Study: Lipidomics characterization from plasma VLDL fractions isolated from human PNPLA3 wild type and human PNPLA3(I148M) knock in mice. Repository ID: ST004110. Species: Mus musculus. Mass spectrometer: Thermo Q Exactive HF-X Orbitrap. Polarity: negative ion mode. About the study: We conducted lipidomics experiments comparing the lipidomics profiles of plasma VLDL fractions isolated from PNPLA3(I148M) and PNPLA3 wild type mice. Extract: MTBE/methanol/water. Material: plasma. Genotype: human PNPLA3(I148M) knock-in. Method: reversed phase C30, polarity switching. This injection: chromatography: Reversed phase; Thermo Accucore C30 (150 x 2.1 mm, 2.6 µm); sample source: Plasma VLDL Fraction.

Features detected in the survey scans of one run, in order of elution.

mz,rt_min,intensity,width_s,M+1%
467.9484,25.33,1.2e5,10,-
349.1406,25.33,1.0e5,8,-
275.1368,25.33,9.1e4,7,-
268.9077,25.33,9.0e4,8,-
245.1258,25.33,9.0e4,5,-
375.0985,25.33,8.9e4,10,-
334.8981,25.33,8.6e4,6,-
216.1124,25.33,8.3e4,9,-
311.1479,25.33,8.2e4,7,-
298.1162,25.33,7.2e4,10,-
258.1213,25.34,1.9e5,8,-
315.1428,25.34,1.9e5,7,-
353.9550,25.34,1.8e5,10,-
347.1692,25.34,1.7e5,7,-
229.9161,25.34,1.6e5,13,-
385.1471,25.34,1.5e5,8,-
301.1633,25.34,1.4e5,5,-
311.0978,25.34,1.4e5,8,-
363.0040,25.34,1.3e5,6,-
604.8735,25.34,1.1e5,4,-
301.1526,25.34,1.1e5,7,-
355.1743,25.34,1.1e5,7,-
285.9676,25.34,1.0e5,12,-
257.1257,25.34,9.8e4,20,-
435.8949,25.34,9.5e4,12,-
313.1137,25.34,9.5e4,5,-
860.8493,25.34,9.2e4,4,-
287.1478,25.34,9.0e4,7,-
356.1692,25.34,7.2e4,4,-
205.0520,25.34,6.5e4,6,-
371.1690,25.36,2.0e5,9,-
792.8611,25.36,1.5e5,6,-
333.1535,25.36,1.5e5,8,-
514.8939,25.36,1.5e5,10,-
379.1508,25.36,1.5e5,7,-
507.8767,25.36,1.4e5,7,-
373.1847,25.36,1.3e5,6,-
255.1101,25.36,1.3e5,10,-
425.1413,25.36,1.1e5,12,-
241.0947,25.36,1.1e5,24,-
345.1534,25.36,1.0e5,7,-
399.9605,25.36,1.0e5,24,-
582.8819,25.36,9.9e4,7,-
270.1212,25.36,9.0e4,6,-
262.1172,25.36,7.4e4,6,-
399.1630,25.36,6.7e4,9,-
439.8892,25.37,2.2e5,7,-
327.1428,25.37,2.2e5,7,-
367.9073,25.37,2.1e5,9,-
341.1584,25.37,2.0e5,8,-
295.0162,25.37,1.9e5,7,-
446.9065,25.37,1.8e5,7,-
411.1618,25.37,1.8e5,10,-
344.1195,25.37,1.7e5,8,-
400.9099,25.37,1.5e5,7,-
373.1479,25.37,1.5e5,9,-
390.8711,25.37,1.5e5,10,-
318.1423,25.37,1.5e5,5,-
439.1567,25.37,1.5e5,7,-
441.1722,25.37,1.5e5,7,-
386.1801,25.37,1.4e5,6,-
427.2063,25.37,1.4e5,5,-
468.8978,25.37,1.4e5,8,-
498.9165,25.37,1.3e5,7,-
317.9659,25.37,1.3e5,18,-
323.1479,25.37,1.1e5,4,-
402.8856,25.37,1.1e5,7,-
321.1324,25.37,1.1e5,8,-
339.1794,25.37,1.0e5,5,-
370.1851,25.37,9.7e4,4,-
213.0493,25.37,9.6e4,6,-
439.2068,25.37,9.5e4,7,-
345.1036,25.37,9.4e4,10,-
401.1798,25.37,8.9e4,6,-
372.1641,25.37,7.6e4,5,-
343.9955,25.37,7.6e4,10,-
400.1960,25.37,7.4e4,7,-
382.1851,25.37,7.2e4,5,-
357.1900,25.37,7.1e4,6,-
437.1909,25.37,6.9e4,4,-
242.1259,25.37,6.9e4,4,-
499.2284,25.37,6.8e4,4,-
475.8094,25.37,6.3e4,4,-
355.1373,25.37,5.2e4,5,-
296.1356,25.39,2.1e5,6,-
385.1848,25.39,1.9e5,5,-
387.1644,25.39,1.8e5,6,-
272.1370,25.39,1.7e5,7,-
430.9288,25.39,1.7e5,7,-
248.9452,25.39,1.6e5,4,-
369.1532,25.39,1.6e5,8,-
383.1690,25.39,1.5e5,4,-
487.2280,25.39,1.5e5,3,-
259.1052,25.39,1.4e5,8,-
441.2223,25.39,1.4e5,5,-
325.1636,25.39,1.3e5,6,-
443.2018,25.39,1.2e5,5,-
441.1359,25.39,1.1e5,8,-
416.1908,25.39,1.1e5,4,-
484.1781,25.39,1.0e5,5,-
411.2117,25.39,1.0e5,5,-
260.9164,25.39,1.0e5,8,-
202.9181,25.39,9.7e4,12,-
384.1643,25.39,8.5e4,7,-
315.1791,25.39,8.2e4,4,-
235.9332,25.39,7.7e4,4,-
227.9005,25.39,6.9e4,6,-
429.1726,25.40,1.8e5,9,-
457.2175,25.40,1.8e5,5,-
273.0848,25.40,1.3e5,6,-
361.1850,25.40,1.1e5,6,-
208.0726,25.40,1.0e5,21,-
401.1415,25.40,9.9e4,9,-
471.2328,25.40,9.0e4,6,-
235.9192,25.40,8.0e4,9,-
301.5249,25.40,7.0e4,8,-
288.9369,25.42,1.7e5,8,-
276.9736,25.42,1.3e5,5,-
245.0892,25.42,9.8e4,13,-
455.2023,25.42,8.0e4,4,-
237.9307,25.42,7.2e4,10,-
404.9294,25.42,6.7e4,12,-
301.8891,25.43,1.4e5,9,-
272.9596,25.43,1.1e5,12,-
303.8871,25.43,1.0e5,12,-
259.9364,25.46,1.6e5,12,-
224.9550,25.46,9.9e4,14,-
288.1405,25.46,7.2e4,10,-
249.2141,25.48,7.7e4,7,-
248.8958,25.49,1.5e5,4,-
209.9266,25.52,9.6e4,4,-
249.1188,25.52,5.5e4,20,-
235.9333,25.55,4.9e4,39,-
400.1074,25.57,5.7e4,7,-
212.9108,25.60,1.8e5,14,-
219.8784,25.60,5.9e4,32,-
248.9449,25.61,1.2e5,11,-
282.9429,25.61,4.9e4,38,-
221.8789,25.61,4.9e4,13,-
222.8782,25.63,1.0e5,15,-
233.1257,25.69,1.2e5,32,-
372.9020,25.70,1.5e5,34,-
229.9374,25.73,1.8e5,4,-
299.9194,25.73,1.8e5,4,-
365.8844,25.73,1.5e5,4,-
203.0600,25.73,1.2e5,26,-
248.7305,25.75,6.1e4,15,-
226.9178,25.76,5.2e4,31,-
502.8602,25.79,8.4e4,8,-
434.8725,25.79,7.2e4,34,-
508.8769,25.79,7.0e4,33,-
570.8477,25.79,6.5e4,26,-
248.9411,25.82,1.1e5,21,-
249.0026,25.82,9.0e4,40,-
215.1285,25.85,4.8e4,37,-
248.9449,25.87,8.8e4,43,-
248.9495,25.90,7.5e4,9,-
248.9974,25.94,8.3e4,25,-
272.8992,25.97,7.5e4,23,-
222.8783,26.00,2.1e5,4,-
209.9267,26.00,1.9e5,6,-
307.9375,26.00,1.9e5,4,-
250.9813,26.00,1.9e5,6,-
220.8777,26.00,1.8e5,4,-
219.8785,26.00,1.4e5,4,-
224.8802,26.00,1.3e5,5,-
285.9092,26.00,1.1e5,6,-
440.8896,26.00,1.0e5,44,-
239.9031,26.00,6.8e4,9,-
273.0343,26.00,5.6e4,11,-
275.8798,26.00,5.4e4,23,-
248.7303,26.03,5.8e4,42,-
248.8978,26.05,2.2e5,7,-
249.0064,26.12,8.7e4,29,-
217.8655,26.23,1.8e5,6,-
303.9139,26.23,1.7e5,6,-
236.9297,26.23,1.6e5,6,-
245.9892,26.23,4.9e4,63,-
201.0990,26.25,4.9e4,26,-
248.9494,26.31,6.6e4,8,-
242.1765,26.34,7.0e4,26,-
248.9049,26.35,1.8e5,12,-
249.0425,26.37,2.1e5,16,-
303.9141,26.37,1.2e5,5,-
217.8654,26.37,1.1e5,4,-
227.8943,26.37,7.1e4,6,-
235.9198,26.37,6.5e4,7,-
209.9267,26.37,6.2e4,6,-
348.8590,26.37,5.6e4,5,-
247.9832,26.37,5.2e4,6,-
225.8973,26.53,1.8e5,5,-
215.8682,26.53,7.3e4,8,-
249.0442,26.65,2.2e5,13,-
348.8590,26.65,6.8e4,13,-
303.9140,26.70,1.1e5,9,-
248.8995,26.73,2.2e5,15,-
249.0453,26.81,2.1e5,4,-
248.9023,26.87,2.1e5,4,-
200.9192,26.88,1.6e5,94,-
224.9604,26.97,5.4e4,21,-
248.9058,27.02,1.3e5,9,-
248.9974,27.02,8.3e4,40,-
249.0064,27.03,9.4e4,3,-
248.9450,27.03,7.5e4,14,-
239.9030,27.03,4.8e4,35,-
248.8985,27.09,2.1e5,19,-
202.9180,27.12,1.3e5,88,-
248.7308,27.17,4.6e4,13,-
224.9574,27.20,6.2e4,17,-
249.0017,27.23,7.6e4,5,-
249.0489,27.24,2.1e5,7,-
232.9320,27.26,4.9e4,30,-
224.9605,27.32,6.4e4,12,-
258.8783,27.32,5.6e4,76,-
394.8912,27.38,5.8e4,5,-
326.8660,27.46,7.0e4,15,-
324.8692,27.50,7.5e4,39,-
248.9496,27.52,8.2e4,7,-
326.9038,27.56,4.7e4,16,-
356.8886,27.61,4.7e4,10,-
239.0673,27.64,4.7e4,13,-
316.9487,27.65,5.8e4,37,-
225.8974,27.67,1.6e5,6,-
303.9141,27.67,9.6e4,6,-
250.8476,27.67,8.3e4,22,-
256.8813,27.67,6.8e4,86,-
273.0344,27.67,5.8e4,6,-
227.7935,27.70,5.9e4,100,-
249.0063,27.76,1.1e5,23,-
248.9451,27.79,1.0e5,28,-
212.8953,27.79,5.2e4,9,-
224.9575,27.81,8.0e4,40,-
446.9065,27.88,5.7e4,21,-
438.8079,27.88,5.1e4,45,-
249.9639,27.97,5.7e4,132,-
235.9192,28.09,5.5e4,73,-
343.9955,28.09,4.9e4,40,-
303.9139,28.11,4.9e4,20,-
446.7684,28.18,5.4e4,34,-
394.8910,28.18,5.0e4,15,-
248.9409,28.20,1.3e5,56,-
212.9648,28.26,5.9e4,74,-
235.9332,28.33,4.9e4,15,-
346.9966,28.38,4.7e4,22,-
249.2136,28.38,4.6e4,15,-
236.9298,28.41,2.0e5,5,-
224.9595,28.41,8.5e4,38,-
237.9307,28.41,6.3e4,22,-
209.9265,28.41,5.9e4,16,-
239.9029,28.42,5.0e4,29,-
249.9635,28.42,4.7e4,11,-
256.8812,28.44,5.4e4,6,-
248.7304,28.45,8.0e4,36,-
245.9891,28.45,4.8e4,19,-
335.8913,28.48,5.2e4,6,-
260.9162,28.51,4.7e4,5,-
248.9539,28.55,1.7e5,9,-
229.0375,28.55,5.3e4,8,-
248.8965,28.62,1.7e5,9,-
248.9409,28.62,1.5e5,22,-
438.8079,28.62,5.6e4,32,-
235.9192,28.62,5.3e4,16,-
249.0021,28.64,1.3e5,38,-
312.9214,28.65,5.5e4,45,-
226.9657,28.73,4.9e4,30,-
237.9307,28.73,4.9e4,11,-
561.8783,28.74,4.7e4,14,-
249.0414,28.79,2.0e5,6,-
242.1766,28.80,5.1e4,17,-
249.2137,28.83,6.1e4,7,-
326.9038,28.86,4.8e4,6,-
249.1175,28.91,4.7e4,27,-
